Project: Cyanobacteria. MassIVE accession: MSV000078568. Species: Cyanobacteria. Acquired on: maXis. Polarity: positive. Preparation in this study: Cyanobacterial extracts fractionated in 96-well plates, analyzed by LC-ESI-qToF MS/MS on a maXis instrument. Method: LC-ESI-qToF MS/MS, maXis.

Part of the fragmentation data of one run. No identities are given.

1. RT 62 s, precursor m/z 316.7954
mz,intensity
315.176,5
292.836,5
258.967,6
256.130,8
248.968,5
241.950,5
240.949,44
238.933,7
237.039,5
236.954,6
236.902,6
236.803,6
207.080,5
198.969,6
194.964,5
186.925,6
180.956,24
164.941,6
163.951,8
162.947,100
142.907,6
134.959,5

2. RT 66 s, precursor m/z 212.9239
mz,intensity
211.152,5
189.951,6
176.008,45
157.042,10
153.094,10
147.004,9
146.007,81
139.010,9
138.001,11
137.002,100
135.054,7
135.011,9
117.920,8
117.847,8
116.007,20
107.003,25
97.994,35

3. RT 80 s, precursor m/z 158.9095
mz,intensity
147.005,13
146.008,46
143.082,6
141.023,6
137.999,17
137.003,20
136.913,8
131.049,5
129.993,8
128.989,7
126.009,5
125.009,5
117.009,8
116.980,6
116.006,99
108.995,14
107.998,12
107.001,75
106.976,6
103.927,6
98.996,14
97.996,100

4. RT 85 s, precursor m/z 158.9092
mz,intensity
148.006,7
147.003,11
146.007,30
139.000,7
137.001,50
133.928,9
132.033,7
125.014,7
118.002,6
117.006,27
116.977,6
116.006,57
115.966,8
108.997,7
108.110,9
107.998,11
107.000,100
100.986,6
97.996,66
97.967,7
90.979,6
84.055,7

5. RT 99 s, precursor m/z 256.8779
mz,intensity
236.939,7
219.096,13
214.134,6
213.020,8
212.968,11
207.179,7
198.975,7
198.956,7
196.957,34
192.089,7
187.091,6
186.944,7
186.079,6
185.098,7
179.966,14
179.059,7
178.947,100
178.203,7
141.094,6
137.002,8
134.955,22
111.092,7

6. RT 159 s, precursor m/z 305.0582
mz,intensity
303.182,71
298.170,84
289.211,68
272.898,65
263.900,73
261.855,63
229.067,65
228.116,92
227.057,68
226.898,65
226.013,62
225.945,63
223.118,70
191.095,83
188.966,100
175.056,73
166.088,70
162.972,71
159.110,62
149.023,89
131.091,79
98.975,79

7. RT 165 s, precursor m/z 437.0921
mz,intensity
435.249,65
419.110,75
408.138,75
381.086,90
375.107,81
363.152,93
360.916,74
323.063,65
298.304,66
294.969,74
288.957,66
262.112,68
241.088,72
240.134,85
232.923,66
225.120,72
207.183,76
200.107,100
189.106,65
175.114,66
156.948,72
149.043,79

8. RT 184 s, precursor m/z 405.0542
mz,intensity
403.213,27
403.168,100
390.193,40
388.177,43
372.276,25
372.206,25
360.151,25
359.147,86
357.130,60
327.155,25
317.132,24
316.130,25
311.129,25
301.148,29
299.126,36
280.125,29
261.111,27
260.137,32
243.113,26
207.100,38
205.084,31
177.054,41

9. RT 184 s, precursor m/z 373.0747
mz,intensity
371.282,33
371.236,49
371.182,100
371.086,29
355.202,43
355.130,30
326.104,36
325.115,34
323.135,31
261.107,42
249.984,32
233.174,45
216.097,29
215.092,34
189.111,38
175.135,28
165.094,30
146.999,29
146.062,32
145.109,31
142.090,29
112.921,29

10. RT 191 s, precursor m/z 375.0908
mz,intensity
373.273,5
373.200,100
372.184,3
359.219,3
356.185,4
355.189,11
343.082,3
331.133,3
323.654,4
313.137,4
309.152,3
304.238,3
286.052,4
275.040,3
263.119,4
253.080,3
214.990,3
206.791,3
177.122,3
159.116,5
128.022,3
124.076,3

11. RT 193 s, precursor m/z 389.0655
mz,intensity
387.174,18
372.184,13
371.182,20
345.163,10
344.156,23
343.152,100
341.162,7
334.141,15
303.150,17
303.119,12
302.148,64
285.147,15
247.093,13
246.116,11
245.115,19
207.096,8
206.092,26
205.081,23
191.068,16
189.086,9
188.080,15
175.074,19

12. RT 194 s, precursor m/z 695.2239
mz,intensity
695.215,40
684.405,47
662.749,48
589.259,39
583.164,55
552.256,43
549.179,37
517.154,37
495.217,38
454.077,37
441.164,40
413.231,41
389.190,100
381.102,39
372.173,37
332.194,43
307.091,40
305.166,39
300.115,47
281.189,38
177.023,39
146.072,41
